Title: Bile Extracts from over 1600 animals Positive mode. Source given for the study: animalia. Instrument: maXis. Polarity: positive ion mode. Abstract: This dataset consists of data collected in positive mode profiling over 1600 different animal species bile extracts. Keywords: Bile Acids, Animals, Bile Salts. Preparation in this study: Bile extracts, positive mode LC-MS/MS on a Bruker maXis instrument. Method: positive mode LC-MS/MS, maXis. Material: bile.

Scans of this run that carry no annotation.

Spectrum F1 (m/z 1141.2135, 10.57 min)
strong (>30%): 1139.218 1141.214 1138.236
medium (5-30%): 1137.230
weak (<5%): 981.082 983.065 467.090 491.048 935.160 982.107 1138.038 1004.230

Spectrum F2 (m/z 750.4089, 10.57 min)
strong (>30%): 709.381 711.384 710.386
medium (5-30%): 712.387 679.599 616.549 711.257 709.213 678.566 710.243 693.354
weak (<5%): 695.375 709.132 655.319 617.558 680.598 184.070 226.944

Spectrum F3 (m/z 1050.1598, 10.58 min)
strong (>30%): 1050.161
medium (5-30%): 913.193 915.194 914.205 916.202 1047.184 226.950 914.103 915.111
weak (<5%): 1048.176 916.125 913.067 1048.256 491.073 167.053 915.075 937.198 1047.309

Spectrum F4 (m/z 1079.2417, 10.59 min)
strong (>30%): 1079.244
medium (5-30%): 1077.260 944.255 945.244 943.237
weak (<5%): 1076.246 1075.239 1076.311 285.042 167.047 946.256 946.196 359.032 226.942 1077.058 492.022 641.095 922.129

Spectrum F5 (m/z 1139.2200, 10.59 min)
strong (>30%): 1139.219 1137.230
weak (<5%): 135.020 1137.020 983.079 1136.210 982.050 359.031 982.102 935.185 1005.221 239.089 1136.946 491.063 1003.258 936.207 1136.317 552.978

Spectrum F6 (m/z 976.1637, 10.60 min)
strong (>30%): 973.161 974.157 976.157
medium (5-30%): 973.988 913.207 913.148
weak (<5%): 972.985 491.051 301.053 226.947 914.199 972.894 973.804 225.060

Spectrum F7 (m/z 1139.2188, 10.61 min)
strong (>30%): 1139.219 1137.233
medium (5-30%): 981.097
weak (<5%): 239.094 1004.211 135.020 982.087 983.069 1136.203 136.998 1005.215 299.050 983.136 302.059 1077.273

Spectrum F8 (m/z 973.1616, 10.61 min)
strong (>30%): 973.159
medium (5-30%): 239.093 355.073 167.053 223.063 299.062 225.062 301.056 300.061 357.074 372.101 226.945 356.064
weak (<5%): 371.098 360.022 359.040 836.654 914.197

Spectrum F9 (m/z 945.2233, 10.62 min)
strong (>30%): 945.225 943.248
medium (5-30%): 226.948 239.093
weak (<5%): 167.056 808.590 942.247 299.038 168.059 237.085 749.517 356.070 666.320 942.981 107.969 249.009 489.023 216.918

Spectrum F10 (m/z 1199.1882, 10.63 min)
strong (>30%): 1199.199 1197.193
medium (5-30%): 1197.356 1195.329 1197.071 1196.303 1079.279 1077.256 1195.191 139.030 1196.944 171.051 207.038 373.085 495.028 1065.187 448.103

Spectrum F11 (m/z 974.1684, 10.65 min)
strong (>30%): 974.163
medium (5-30%): 239.083 355.070 223.064 240.095 355.042
weak (<5%): 299.069 480.957 596.922 599.954 556.898 168.054 490.025 668.593 239.043 960.731 357.059 373.076

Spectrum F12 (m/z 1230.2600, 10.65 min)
strong (>30%): 541.112 1228.272 581.114 615.133 1227.290
medium (5-30%): 1078.279 175.032 542.131 1079.216 1228.180 1078.201 507.087 508.097 1077.268 655.096 1228.136 655.146 542.077

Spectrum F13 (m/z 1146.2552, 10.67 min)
strong (>30%): 541.120 1077.263 1079.263 542.121 1078.267 581.111 1080.265 543.115 615.138
medium (5-30%): 467.100 616.138 582.113 1081.263 617.139 507.092 583.111 655.130 544.120

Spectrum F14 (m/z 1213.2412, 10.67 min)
strong (>30%): 1078.265 1077.264 1079.261 1080.262
medium (5-30%): 1081.261 1213.227 541.114 1082.256 581.115 542.117
weak (<5%): 615.137 1078.057

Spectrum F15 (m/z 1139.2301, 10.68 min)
strong (>30%): 1139.228 1137.234
medium (5-30%): 1077.262 541.122 1079.259 1080.263 1078.261 581.114 1081.275
weak (<5%): 1137.024 615.136 467.101 1136.898 689.163 655.134

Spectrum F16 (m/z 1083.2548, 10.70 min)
strong (>30%): 1080.261 1079.262 1081.257
medium (5-30%): 1078.263 1083.252

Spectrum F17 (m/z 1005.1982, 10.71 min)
strong (>30%): 1003.233
medium (5-30%): 1003.034 417.047
weak (<5%): 300.062 467.096 868.685 988.422

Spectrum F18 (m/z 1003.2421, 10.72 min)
strong (>30%): 1003.242
medium (5-30%): 239.093 239.068 355.060 240.092 299.054 868.689 167.053
weak (<5%): 491.059 223.061 361.012 1001.225 301.052 419.988 565.062 287.013 237.080 653.146

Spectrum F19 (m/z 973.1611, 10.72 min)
strong (>30%): 973.161
medium (5-30%): 167.054 239.088 299.061 355.067 357.085 223.060 223.046 168.046 225.036
weak (<5%): 356.061 300.055 149.044 147.064 225.065 596.925 669.960 167.027

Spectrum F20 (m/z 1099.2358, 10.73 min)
strong (>30%): 541.120 542.124 467.099 615.141 1096.243 1097.235
medium (5-30%): 543.117 1095.232 617.142 581.104 616.137 469.099 468.102 299.062 355.057 544.112 655.128 507.092

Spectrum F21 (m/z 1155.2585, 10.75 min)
strong (>30%): 1155.258 1153.257

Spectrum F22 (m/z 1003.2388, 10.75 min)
strong (>30%): 1003.239
medium (5-30%): 239.096 167.054
weak (<5%): 240.088 225.039 299.055 300.065 475.002 1001.207 868.674 356.069 223.063 357.063 355.059 534.959 476.997 418.999 221.083

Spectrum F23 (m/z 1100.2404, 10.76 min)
strong (>30%): 541.116 615.145 543.111 467.091 542.111 581.102
medium (5-30%): 1097.212 1098.218 616.134 582.106 299.056 1096.253 355.073 468.095 544.114 689.157 239.093 617.142

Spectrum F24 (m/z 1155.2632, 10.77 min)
strong (>30%): 1155.263 1153.262

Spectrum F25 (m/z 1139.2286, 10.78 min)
strong (>30%): 1139.226 1137.231
weak (<5%): 1077.264 1078.253

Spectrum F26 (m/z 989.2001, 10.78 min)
strong (>30%): 989.197 987.214
weak (<5%): 987.072 986.253 357.062 355.071 226.949 239.094 356.059 985.257 985.198 359.032 300.050

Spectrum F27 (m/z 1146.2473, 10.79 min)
strong (>30%): 541.119 1142.206 1079.260 1078.257 1077.256 1143.210 615.138 542.124 1080.261 543.121
medium (5-30%): 581.104 467.098 1144.214 616.129 1141.221 1081.259 617.133 507.090

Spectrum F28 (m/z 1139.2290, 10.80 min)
strong (>30%): 1139.228 1137.232

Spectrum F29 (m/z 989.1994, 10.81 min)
strong (>30%): 989.198 987.222
medium (5-30%): 986.240
weak (<5%): 985.245 226.941 850.655 987.034 239.092 225.042 240.088 299.056 355.070 301.046 167.050 356.072 418.994 596.934 684.012

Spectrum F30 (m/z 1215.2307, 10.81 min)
strong (>30%): 1215.228 1213.240 1078.269 1079.268 1077.263 1080.271
medium (5-30%): 1081.254 541.115 1082.223 355.068 1081.153 543.112 582.095
weak (<5%): 1211.295 581.118 1213.017 1081.096 1082.170

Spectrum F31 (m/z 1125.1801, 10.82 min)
strong (>30%): 1125.176 1123.180
medium (5-30%): 1122.967 850.663 226.951 1122.917 987.231 1121.320
weak (<5%): 225.044 167.050 239.080 989.090 991.192 989.162 985.106 1122.308 221.085 358.070

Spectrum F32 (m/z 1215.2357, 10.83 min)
strong (>30%): 1215.238 1213.231 1079.263 1078.270 1077.274 1080.268
medium (5-30%): 1081.269 541.128 1082.259 542.112 1077.145 1213.039
weak (<5%): 297.087 582.118 1082.104 616.144 167.056 655.123

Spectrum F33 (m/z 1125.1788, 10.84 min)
strong (>30%): 1125.172 1123.180
medium (5-30%): 1123.292 1122.309 989.213 226.951 1122.991 239.086
weak (<5%): 1121.316 237.087 313.121 990.174 294.934 1122.245 987.211 851.679 1122.150 196.059

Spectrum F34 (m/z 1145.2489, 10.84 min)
strong (>30%): 1141.220 1142.222 1143.216 541.119 1140.232 1077.267 1079.264
medium (5-30%): 542.113 1078.263 615.132 581.111 543.121 655.134 467.102 1080.272 1143.090 616.127 582.117

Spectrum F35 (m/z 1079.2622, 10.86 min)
strong (>30%): 1079.258 1077.268
weak (<5%): 355.069 356.064

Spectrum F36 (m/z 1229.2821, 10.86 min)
strong (>30%): 1229.281 1227.295
medium (5-30%): 1226.298 1225.243 541.119 1226.227 1225.325 1227.086 299.064 371.104 542.123
weak (<5%): 1079.277 373.082 447.143 1077.241 642.090 603.102 1159.221

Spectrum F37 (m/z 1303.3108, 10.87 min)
strong (>30%): 1303.301 1301.307
medium (5-30%): 541.118 1301.157 542.126 1301.062
weak (<5%): 1300.338 357.069 374.103 356.060 543.095 582.115 446.096 373.091 615.107 355.070 1300.267 617.131

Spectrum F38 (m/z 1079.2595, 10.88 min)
strong (>30%): 1079.254 1077.266
weak (<5%): 355.067 1077.017

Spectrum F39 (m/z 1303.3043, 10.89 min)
strong (>30%): 1303.301 1301.302
medium (5-30%): 1301.101 541.111
weak (<5%): 371.101 467.103 541.065 542.109 372.102 223.061 355.069 616.143 359.029 447.120 615.140

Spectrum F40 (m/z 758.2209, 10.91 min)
strong (>30%): 299.059 359.026 167.052 239.091
medium (5-30%): 415.033 225.040 300.060 355.068 360.027 429.085 301.055 344.973 503.109 149.040 281.052 416.034 361.026 285.009

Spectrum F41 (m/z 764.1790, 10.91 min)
strong (>30%): 764.176
medium (5-30%): 301.057 299.058 300.058 167.052 239.093 361.021 359.027 360.027 241.092 240.092 225.039
weak (<5%): 362.024 302.052 417.024 344.977 431.084 169.049

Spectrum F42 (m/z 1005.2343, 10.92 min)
strong (>30%): 1003.237 1005.233
medium (5-30%): 226.949 1003.053 1002.992 239.087
weak (<5%): 158.961 1002.263 868.693 240.099

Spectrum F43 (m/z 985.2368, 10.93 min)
strong (>30%): 985.233 239.090
medium (5-30%): 355.070 850.685 299.056 225.043 167.054 356.069 359.026 429.068 851.685 300.058 240.095 431.091 357.062 168.056 301.062 416.003

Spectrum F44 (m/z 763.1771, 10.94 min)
strong (>30%): 763.178
medium (5-30%): 299.060 300.061 167.051 361.026 301.057 239.094 359.027 360.027 225.040 417.036 355.064
weak (<5%): 240.096 226.041 241.089 356.070 281.051 302.054

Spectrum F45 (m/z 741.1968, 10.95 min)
strong (>30%): 299.056 167.053 359.027 239.092
medium (5-30%): 168.053 225.039 360.013 344.984 415.024 300.060 285.009 301.055 355.075 361.016 281.050 149.045 240.087 447.099

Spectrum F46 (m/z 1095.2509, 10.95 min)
strong (>30%): 1095.245
medium (5-30%): 1093.266 239.095 299.062 1093.197 359.027 1091.285 355.069 541.122 226.939 615.151 225.038
weak (<5%): 429.091 356.060 415.027 1093.075 168.055 609.994

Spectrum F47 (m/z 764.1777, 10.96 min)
strong (>30%): 764.175
medium (5-30%): 299.061 301.057 361.025 300.061 239.093 167.051 360.024 168.053 225.041 417.039
weak (<5%): 359.031 355.075 302.056 226.041 357.072 362.029 240.095

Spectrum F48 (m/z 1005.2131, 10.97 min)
strong (>30%): 1003.225 1005.224
medium (5-30%): 226.945 1003.027 158.960 225.036
weak (<5%): 868.697 240.088 167.055 358.999 168.058 1002.144 415.970 1002.954

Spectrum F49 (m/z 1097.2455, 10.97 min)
strong (>30%): 1097.241 1095.245
medium (5-30%): 1094.271 1093.274 239.091 1095.103 1094.209 541.117 1093.212 299.057 226.945 467.114 542.113 543.116 1093.152 415.029 359.034 225.038

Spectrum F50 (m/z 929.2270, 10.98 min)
strong (>30%): 929.227
medium (5-30%): 226.952
weak (<5%): 158.957 239.082 610.996 169.048 839.190 927.239 241.097 243.093 225.044 321.235 927.167 355.077 299.062

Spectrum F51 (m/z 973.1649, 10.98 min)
strong (>30%): 973.166
medium (5-30%): 223.063 225.039 299.061 355.044 355.073 300.059 294.909 301.066 684.925 226.048 585.521 359.027
weak (<5%): 226.909 319.194

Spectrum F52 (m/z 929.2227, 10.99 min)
strong (>30%): 929.228
weak (<5%): 226.951 240.094 167.051 927.243 610.000 926.201 534.980 158.956 227.043 239.089 358.964 358.065 429.077 860.725 905.826 300.059 241.078

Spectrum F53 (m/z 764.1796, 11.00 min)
strong (>30%): 764.179
medium (5-30%): 299.055 300.061 361.019 301.056 239.091 167.056 240.099 359.026 241.091 168.052 355.076 225.035 184.068 417.043 226.039 302.057 506.098

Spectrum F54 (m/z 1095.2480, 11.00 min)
strong (>30%): 1095.243 1093.256
medium (5-30%): 239.088 355.068 299.049 541.120 467.097 167.052 355.029
weak (<5%): 240.092 221.086 360.031 356.059 541.065 135.012 294.940 226.931 542.118

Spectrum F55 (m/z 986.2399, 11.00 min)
strong (>30%): 986.237
medium (5-30%): 356.081 239.086 299.060 359.029 355.064 358.999 358.074 850.691 167.050 226.941 285.009 429.091 225.043 360.024 240.090 158.965 914.175

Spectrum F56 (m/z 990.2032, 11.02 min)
strong (>30%): 990.200 987.232 988.222
medium (5-30%): 986.255 988.123 986.162 850.662 988.054 851.640 226.951
weak (<5%): 986.088 158.951 226.042 608.967 420.999 987.042 901.118 931.239

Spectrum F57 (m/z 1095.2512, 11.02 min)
strong (>30%): 1095.252 1093.263
medium (5-30%): 239.094 1093.153 541.119 299.048 359.028 467.111 373.072 225.041 240.089 1092.280 355.062
weak (<5%): 167.049 362.927 474.996 356.071 615.146

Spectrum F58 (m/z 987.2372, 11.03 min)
strong (>30%): 985.233 299.057 355.069 356.068 239.092
medium (5-30%): 240.092 225.045 851.686 226.949 297.080 357.066 225.025 223.083 850.690 359.035 158.961 431.088 241.076

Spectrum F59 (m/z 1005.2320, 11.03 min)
strong (>30%): 1003.235 1005.231
medium (5-30%): 239.100 868.617 373.076 226.934 1001.228 1003.426 100.075 1002.229 1002.306 355.073 643.110
weak (<5%): 460.916 869.691 167.052 190.060 430.087

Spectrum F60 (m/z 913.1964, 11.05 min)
strong (>30%): 913.198
medium (5-30%): 299.055
weak (<5%): 355.064 239.092 223.062 301.062 167.051 225.042 357.088 910.259 359.010 356.046 911.228 430.089 373.098 611.972 303.018 359.073
